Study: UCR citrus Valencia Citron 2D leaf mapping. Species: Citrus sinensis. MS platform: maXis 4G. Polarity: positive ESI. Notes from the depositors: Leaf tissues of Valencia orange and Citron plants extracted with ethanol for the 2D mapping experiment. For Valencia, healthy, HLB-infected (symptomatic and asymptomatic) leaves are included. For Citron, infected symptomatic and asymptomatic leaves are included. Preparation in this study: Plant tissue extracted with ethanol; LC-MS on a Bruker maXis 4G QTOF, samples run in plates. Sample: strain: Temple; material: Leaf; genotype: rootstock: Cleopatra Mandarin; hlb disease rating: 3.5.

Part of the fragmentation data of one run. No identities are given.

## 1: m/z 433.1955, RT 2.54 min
134.0586 (100) 433.1960 (70) 296.1091 (26) 152.0670 (7) 135.0607 (7) 121.0629 (7) 138.0898 (3) 415.1870 (3) 271.1739 (3) 431.1318 (3) 116.0476 (3) 317.1278 (3) 274.0802 (3) 122.0587 (2)

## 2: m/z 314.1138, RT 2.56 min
171.9912 (100) 149.0564 (93) 291.0858 (68) 236.0857 (65) 303.1146 (64) 195.0771 (58) 296.0559 (53) 176.0753 (52) 215.0844 (47) 147.0389 (46) 192.0812 (45) 281.0469 (44) 189.9969 (40) 237.0834 (39)

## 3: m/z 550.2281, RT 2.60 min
224.1052 (100) 242.1151 (72) 105.0320 (15) 243.1185 (13) 225.1081 (13) 404.1674 (9) 175.0368 (2) 511.1853 (2) 405.1745 (2) 203.0694 (2) 547.2184 (1) 219.1687 (1) 247.0888 (1) 547.1217 (1)

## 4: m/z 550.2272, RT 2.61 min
242.1164 (100) 224.1056 (87) 243.1193 (19) 404.1678 (17) 225.1092 (11) 105.0316 (8) 245.0808 (3) 547.2281 (3) 207.0669 (3) 547.1956 (3) 248.0993 (2) 229.0865 (2) 175.0337 (2) 221.1871 (2)

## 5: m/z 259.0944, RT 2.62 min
259.0971 (100) 229.0504 (20) 244.0755 (12) 205.0489 (12) 189.0550 (10) 252.9541 (8) 227.0667 (8) 203.0638 (7) 216.9953 (7) 234.9488 (6) 191.0307 (6) 162.0621 (5) 244.1174 (5) 119.0916 (5)

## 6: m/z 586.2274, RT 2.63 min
586.2280 (100) 380.1696 (58) 381.1718 (15) 207.0644 (14) 218.1171 (14) 175.0373 (13) 219.1178 (3) 200.1036 (3) 174.0900 (3) 336.1404 (2) 147.0430 (2) 208.0688 (2) 119.0480 (2) 228.0986 (2)

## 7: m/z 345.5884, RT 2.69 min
224.1059 (100) 105.0322 (89) 279.0382 (71) 237.0265 (37) 219.0168 (25) 177.0067 (19) 183.1090 (18) 170.9906 (16) 321.0511 (14) 273.0724 (13) 192.0649 (10) 334.0952 (10) 268.9962 (10) 280.0336 (9)

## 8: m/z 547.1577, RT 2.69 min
285.0703 (100) 286.0740 (14) 105.0307 (13) 224.1051 (12) 242.1165 (12) 240.1001 (9) 285.0110 (5) 380.1310 (5) 316.0828 (5) 145.0476 (4) 545.1860 (4) 181.0482 (4) 505.1607 (4) 219.1733 (3)

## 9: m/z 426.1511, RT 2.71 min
426.1499 (100) 203.0670 (15) 424.1288 (14) 309.1290 (13) 265.1052 (12) 205.0794 (12) 195.0760 (11) 215.0985 (10) 403.1079 (10) 319.1299 (9) 424.1699 (9) 175.0393 (9) 178.1287 (9) 197.1021 (8)

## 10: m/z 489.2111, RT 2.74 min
489.2134 (100) 161.0569 (76) 445.2188 (52) 369.1719 (43) 427.2119 (43) 487.1136 (33) 220.1719 (31) 443.2068 (28) 119.0856 (26) 409.2005 (25) 187.0368 (24) 133.0653 (23) 305.1518 (23) 428.2122 (23)

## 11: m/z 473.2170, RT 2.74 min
207.0643 (100) 473.2142 (29) 427.2089 (28) 161.0568 (19) 369.1204 (19) 175.0391 (17) 147.0407 (15) 160.0787 (11) 455.2000 (11) 297.1542 (10) 321.1891 (10) 159.1140 (10) 265.1564 (10) 208.0584 (10)

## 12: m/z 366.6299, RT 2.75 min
207.0641 (100) 343.0863 (93) 175.0370 (54) 334.0807 (53) 303.0852 (50) 325.0733 (44) 177.0533 (26) 153.0176 (24) 237.0243 (24) 147.0426 (19) 301.0699 (15) 252.0477 (15) 158.9932 (12) 119.0481 (10)

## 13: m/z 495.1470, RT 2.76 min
495.1468 (100) 409.1100 (56) 207.0635 (27) 410.1152 (8) 175.0377 (8) 391.1012 (5) 208.0669 (5) 349.0904 (3) 359.0872 (3) 245.0789 (2) 440.1169 (2) 369.1162 (2) 492.2320 (2) 492.1385 (2)

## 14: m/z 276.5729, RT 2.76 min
207.0634 (100) 256.0596 (43) 175.0383 (43) 222.0462 (30) 265.0665 (25) 221.0300 (25) 203.0225 (23) 147.0435 (19) 143.0009 (18) 161.0114 (15) 208.0654 (12) 179.0203 (11) 185.0115 (11) 98.9760 (9)

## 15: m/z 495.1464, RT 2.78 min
495.1465 (100) 409.1087 (65) 207.0639 (31) 175.0369 (12) 410.1136 (11) 208.0681 (7) 247.0947 (4) 492.1394 (3) 369.1187 (3) 176.0411 (3) 147.0427 (3) 229.0843 (3) 440.1066 (3) 349.0851 (3)

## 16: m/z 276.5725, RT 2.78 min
207.0631 (100) 256.0599 (58) 175.0378 (55) 222.0462 (51) 265.0638 (29) 203.0199 (27) 221.0313 (26) 147.0418 (22) 161.0089 (20) 143.0005 (18) 179.0216 (15) 119.0479 (13) 263.0453 (10) 124.9892 (10)

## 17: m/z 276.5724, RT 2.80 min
207.0632 (100) 256.0605 (77) 203.0200 (53) 265.0623 (45) 175.0366 (39) 222.0416 (35) 147.0422 (31) 221.0302 (25) 161.0105 (23) 231.0547 (21) 143.0000 (19) 179.0224 (17) 208.0658 (17) 185.0118 (15)

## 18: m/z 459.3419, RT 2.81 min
296.2571 (100) 459.3421 (70) 278.2461 (40) 314.2682 (37) 297.2621 (16) 213.0739 (7) 315.2772 (7) 279.2526 (5) 146.0807 (5) 149.1315 (4) 356.2780 (3) 139.1122 (3) 135.1178 (3) 195.0658 (3)

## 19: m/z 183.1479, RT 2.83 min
156.1362 (100) 183.1498 (87) 157.1415 (13) 159.9682 (11) 177.9798 (9) 133.9820 (7) 156.1123 (3) 159.0277 (3) 165.0348 (3) 85.0487 (3) 149.0687 (3) 160.9737 (3) 150.0256 (3) 155.0829 (3)

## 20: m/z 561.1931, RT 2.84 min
561.1936 (100) 558.1864 (11) 559.1843 (5) 558.6883 (4) 207.0614 (4) 175.0381 (3) 231.0988 (3) 253.0844 (3) 331.0978 (3) 457.2615 (2) 237.0285 (2) 559.6900 (2) 259.0906 (2) 177.0491 (2)

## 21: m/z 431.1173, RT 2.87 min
183.0645 (100) 165.0538 (14) 431.1191 (11) 184.0664 (7) 141.0547 (3) 137.0593 (3) 127.0400 (2) 207.0671 (1) 147.0446 (1) 158.9994 (1) 231.0500 (1)

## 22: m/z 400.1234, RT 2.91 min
152.0686 (100) 134.0604 (40) 333.1320 (10) 207.0628 (8) 219.0511 (7) 127.0416 (6) 134.8431 (6) 219.1657 (6) 272.9200 (6) 379.1073 (6) 303.0749 (6) 353.1724 (6) 279.1331 (6) 182.0507 (6)

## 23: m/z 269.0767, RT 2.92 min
269.0777 (100) 177.0070 (13) 250.1708 (10) 247.0898 (10) 226.0795 (8) 241.0706 (8) 98.9737 (8) 229.0611 (8) 255.9854 (8) 133.0500 (7) 143.0808 (7) 239.0890 (7) 233.0851 (6) 112.0835 (6)

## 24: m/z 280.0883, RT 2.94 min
280.0889 (100) 176.0827 (31) 244.0711 (23) 245.0756 (23) 219.0627 (23) 271.0791 (21) 97.0256 (20) 206.0962 (16) 177.0323 (16) 241.0500 (15) 203.0684 (14) 263.0643 (14) 207.0569 (13) 270.0266 (13)

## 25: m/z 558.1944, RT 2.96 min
352.1370 (100) 558.1959 (84) 190.0839 (44) 207.0640 (31) 353.1408 (20) 175.0371 (13) 147.0426 (6) 191.0874 (6) 144.0820 (5) 160.0711 (3) 354.1447 (3) 192.0926 (2) 352.0660 (2) 191.0332 (2)

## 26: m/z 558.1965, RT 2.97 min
558.1973 (100) 352.1384 (59) 190.0844 (19) 207.0653 (18) 175.0368 (10) 353.1445 (7) 147.0437 (5) 354.1419 (4) 144.0802 (3) 208.0695 (3) 119.0499 (2) 191.0895 (2) 555.2937 (2) 352.0815 (2)

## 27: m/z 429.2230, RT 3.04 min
429.2273 (100) 411.2057 (67) 161.0600 (36) 223.1080 (33) 305.1837 (28) 393.2033 (28) 412.2135 (25) 195.0764 (21) 275.1361 (21) 165.0679 (20) 235.1068 (19) 263.1342 (18) 145.0607 (17) 168.0523 (17)

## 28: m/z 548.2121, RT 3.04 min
224.1055 (100) 242.1163 (60) 105.0323 (21) 225.1094 (19) 243.1194 (11) 548.2094 (6) 545.1241 (3) 207.0641 (3) 106.0347 (2) 127.0378 (2) 175.0390 (1) 244.1230 (1)

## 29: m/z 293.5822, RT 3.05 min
105.0328 (100) 224.1046 (61) 175.0257 (35) 98.9749 (34) 177.0067 (33) 201.0037 (30) 158.9934 (25) 173.0079 (21) 217.0407 (20) 218.0409 (17) 243.0191 (17) 225.1106 (16) 189.0577 (15) 157.0163 (15)

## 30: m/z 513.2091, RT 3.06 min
245.0797 (100) 513.2090 (19) 246.0834 (17) 493.1307 (15) 175.0379 (14) 227.0732 (12) 97.0310 (7) 494.1411 (7) 127.0381 (6) 287.0908 (6) 231.0570 (6) 203.0679 (5) 229.0871 (5) 176.0406 (5)

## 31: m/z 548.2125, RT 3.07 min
224.1060 (100) 242.1166 (71) 105.0332 (20) 225.1085 (14) 243.1225 (12) 548.2115 (7) 224.0622 (2) 546.1438 (2) 545.1205 (2) 226.1142 (2) 244.1185 (1) 207.0653 (1) 369.1178 (1) 175.0385 (1)

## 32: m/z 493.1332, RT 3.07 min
224.1057 (100) 245.0804 (75) 105.0324 (42) 242.1165 (30) 225.1079 (16) 175.0385 (13) 246.0841 (11) 243.1207 (9) 177.0535 (8) 227.0700 (7) 203.0698 (6) 493.1384 (6) 127.0360 (5) 106.0354 (4)

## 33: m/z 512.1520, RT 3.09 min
512.1520 (100) 468.1608 (33) 244.0963 (29) 264.0989 (13) 426.1532 (12) 469.1624 (8) 245.0732 (7) 224.1067 (6) 510.1631 (5) 427.1544 (4) 186.0529 (4) 289.0542 (4) 502.1520 (4) 175.0390 (3)

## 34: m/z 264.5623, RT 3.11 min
224.1044 (100) 105.0330 (71) 98.9767 (32) 177.0040 (29) 195.0150 (29) 244.9946 (23) 191.0209 (22) 219.0112 (20) 202.9865 (18) 201.0110 (16) 263.0057 (14) 106.0374 (14) 222.0601 (14) 256.0488 (13)

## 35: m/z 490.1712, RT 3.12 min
224.1052 (100) 242.1163 (66) 105.0315 (26) 225.1098 (18) 243.1189 (11) 247.0950 (10) 245.0777 (2) 203.1759 (2) 249.0675 (2) 226.1094 (2) 127.0408 (1) 207.0683 (1) 107.0846 (1) 490.1698 (1)

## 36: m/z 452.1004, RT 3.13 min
203.0699 (100) 245.0791 (35) 204.0729 (13) 187.0378 (13) 175.0381 (9) 452.1027 (8) 208.0253 (6) 246.0858 (5) 203.0408 (4) 205.0833 (4) 176.0429 (3) 273.0599 (2) 288.0820 (2) 289.0852 (2)

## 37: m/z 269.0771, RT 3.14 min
269.0785 (100) 225.8335 (12) 229.0848 (11) 218.9969 (10) 260.7911 (10) 251.1029 (10) 163.0735 (9) 197.0080 (9) 236.1230 (9) 256.0559 (9) 248.0807 (8) 225.1055 (8) 265.0389 (8) 123.1174 (8)

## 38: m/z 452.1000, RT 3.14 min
203.0693 (100) 288.0864 (69) 245.0808 (52) 273.0619 (49) 450.1385 (27) 289.0878 (17) 175.0387 (16) 452.1020 (10) 204.0756 (10) 187.0376 (7) 246.0826 (7) 176.0670 (5) 274.0596 (5) 203.0393 (4)

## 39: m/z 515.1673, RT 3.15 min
269.0758 (100) 287.0917 (33) 287.0655 (18) 270.0816 (17) 229.0865 (16) 254.1095 (15) 247.0917 (14) 426.1633 (13) 512.1760 (12) 512.1355 (11) 133.0459 (10) 147.1159 (9) 373.1620 (9) 230.0860 (8)

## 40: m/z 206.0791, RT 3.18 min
206.0821 (100) 145.0504 (25) 173.0474 (16) 191.0611 (9) 162.0523 (8) 176.0382 (6) 106.0730 (6) 170.0174 (5) 184.9709 (4) 146.0560 (4) 202.9877 (4) 121.0691 (4) 146.0073 (4) 157.0511 (3)

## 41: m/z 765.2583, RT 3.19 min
701.2158 (100) 702.2159 (28) 762.2881 (19) 589.2065 (19) 483.2084 (18) 719.2308 (18) 457.2228 (17) 761.2778 (16) 675.2551 (13) 501.2141 (13) 439.2190 (12) 590.2089 (10) 409.2020 (10) 703.2222 (10)

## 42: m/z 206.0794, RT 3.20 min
206.0812 (100) 145.0514 (43) 173.0420 (33) 164.0451 (19) 189.0444 (13) 191.0529 (11) 177.0565 (10) 143.9943 (10) 180.8736 (9) 174.9384 (9) 150.9690 (9) 174.9816 (9) 117.0553 (8) 147.0381 (8)

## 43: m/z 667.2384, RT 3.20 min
587.2850 (100) 569.2679 (85) 588.2854 (59) 570.2815 (43) 527.2640 (38) 664.2453 (17) 665.2254 (14) 664.2068 (13) 509.2560 (11) 589.2828 (10) 397.2851 (10) 541.2800 (10) 667.2333 (9) 385.2346 (9)

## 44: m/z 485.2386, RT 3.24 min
219.1726 (100) 485.2385 (42) 220.1760 (25) 159.1136 (14) 163.1117 (14) 145.0439 (10) 123.1140 (10) 135.0791 (9) 313.1420 (8) 483.1473 (7) 483.1910 (7) 221.0791 (7) 219.0460 (6) 145.0881 (6)

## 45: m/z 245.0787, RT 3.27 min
175.0362 (100) 245.0826 (98) 229.0827 (65) 227.0718 (41) 187.0370 (31) 176.0441 (17) 203.0671 (16) 211.0747 (16) 181.0710 (15) 201.0553 (15) 184.0501 (15) 189.0538 (15) 199.0826 (14) 175.0120 (13)

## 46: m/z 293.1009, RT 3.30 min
233.0802 (100) 293.1014 (91) 221.0426 (20) 205.0475 (18) 275.0934 (12) 217.0473 (7) 234.0841 (7) 233.0460 (5) 276.0891 (4) 165.0539 (4) 177.0550 (4) 137.0607 (3) 178.0248 (3) 219.0370 (3)

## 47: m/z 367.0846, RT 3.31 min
203.0694 (100) 245.0746 (14) 175.0402 (13) 187.0404 (9) 204.0734 (6) 207.0669 (5) 294.1173 (5) 365.1349 (4) 367.0832 (4) 353.6556 (4) 273.1082 (3) 264.1065 (3) 285.0989 (3) 277.1156 (3)

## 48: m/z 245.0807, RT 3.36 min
245.0796 (100) 175.0319 (20) 212.0476 (18) 132.0526 (18) 229.0111 (14) 185.0427 (14) 189.0492 (14) 173.0487 (13) 217.0523 (13) 228.1020 (13) 119.0395 (12) 121.0618 (12) 142.0032 (11) 156.0720 (11)

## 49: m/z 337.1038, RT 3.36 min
337.1018 (100) 328.1550 (12) 312.0507 (10) 293.7242 (10) 272.1364 (10) 313.3180 (9) 186.0934 (9) 141.0704 (8) 262.0497 (8) 302.1142 (8) 127.0383 (8) 261.1222 (8) 162.1003 (7) 235.1241 (7)

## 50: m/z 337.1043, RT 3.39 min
337.1020 (100) 181.0877 (13) 294.9157 (12) 228.0661 (10) 279.0341 (7) 303.1350 (7) 161.1044 (7) 289.0367 (7) 275.0541 (6) 335.1921 (6) 163.0206 (6) 177.0500 (6) 312.9251 (6) 131.0480 (6)

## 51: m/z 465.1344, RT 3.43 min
465.1376 (100) 216.0783 (21) 201.1644 (19) 203.1816 (18) 87.0074 (17) 145.1019 (17) 463.1604 (16) 85.0278 (15) 103.0369 (14) 334.0690 (14) 131.0859 (13) 203.0656 (13) 449.1246 (12) 200.1114 (12)

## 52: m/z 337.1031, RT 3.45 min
337.1028 (100) 187.1179 (12) 186.0575 (11) 276.9071 (11) 312.9008 (11) 309.1330 (10) 301.1428 (10) 227.0666 (10) 316.7011 (9) 203.0622 (8) 300.1492 (8) 174.0564 (8) 240.0542 (8) 260.0977 (8)

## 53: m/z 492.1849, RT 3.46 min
244.1324 (100) 188.0684 (54) 245.0783 (21) 423.0414 (16) 405.0554 (15) 203.0673 (14) 229.0876 (12) 245.1389 (12) 406.0917 (10) 337.0612 (9) 457.2632 (9) 189.0698 (8) 489.2310 (8) 175.0402 (7)

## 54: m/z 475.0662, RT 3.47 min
475.0663 (100) 203.0681 (23) 285.0699 (20) 267.0611 (17) 389.0627 (10) 175.0375 (9) 459.2785 (8) 229.0867 (7) 371.0518 (7) 245.0753 (6) 441.2603 (5) 204.0728 (5) 268.0600 (5) 231.1022 (4)

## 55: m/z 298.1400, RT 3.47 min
147.0427 (100) 121.0626 (34) 152.1128 (31) 163.0462 (19) 176.9802 (16) 115.0724 (15) 259.0816 (15) 289.1487 (15) 148.0449 (14) 158.0639 (14) 175.9977 (14) 296.1195 (14) 270.9488 (13) 149.0102 (13)

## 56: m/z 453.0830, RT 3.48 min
203.0685 (100) 245.0784 (51) 175.0371 (10) 204.0725 (10) 187.0350 (10) 246.0809 (8) 288.0878 (7) 247.0882 (3) 188.0374 (2) 147.0419 (2) 273.0610 (2) 451.1415 (2) 176.0373 (2) 183.0317 (1)

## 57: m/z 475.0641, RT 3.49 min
475.0675 (100) 229.0853 (64) 459.2711 (37) 175.0354 (34) 267.0607 (30) 85.0254 (20) 231.0946 (15) 145.0657 (15) 368.1671 (14) 461.6870 (13) 297.0573 (12) 460.2711 (12) 275.0889 (12) 127.0304 (11)

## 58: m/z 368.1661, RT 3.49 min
368.1632 (100) 315.0814 (46) 207.0650 (36) 205.0654 (29) 131.0839 (27) 85.0269 (26) 359.1673 (24) 220.1074 (20) 325.1094 (19) 177.0021 (17) 317.0884 (17) 183.0654 (16) 239.0537 (16) 110.9725 (16)

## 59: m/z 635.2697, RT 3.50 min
471.2248 (100) 262.1538 (37) 575.2534 (37) 453.2280 (34) 443.2297 (24) 472.2328 (21) 425.2360 (19) 407.2202 (15) 435.2149 (14) 207.0612 (14) 263.1584 (13) 355.1122 (13) 211.1081 (12) 444.2299 (12)

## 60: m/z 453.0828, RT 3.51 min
203.0703 (100) 245.0838 (37) 217.0877 (16) 204.0723 (15) 227.0962 (14) 263.1224 (13) 274.0709 (13) 288.0847 (13) 302.0655 (12) 414.8543 (11) 133.0993 (11) 246.0894 (11) 451.1340 (11) 208.0313 (10)
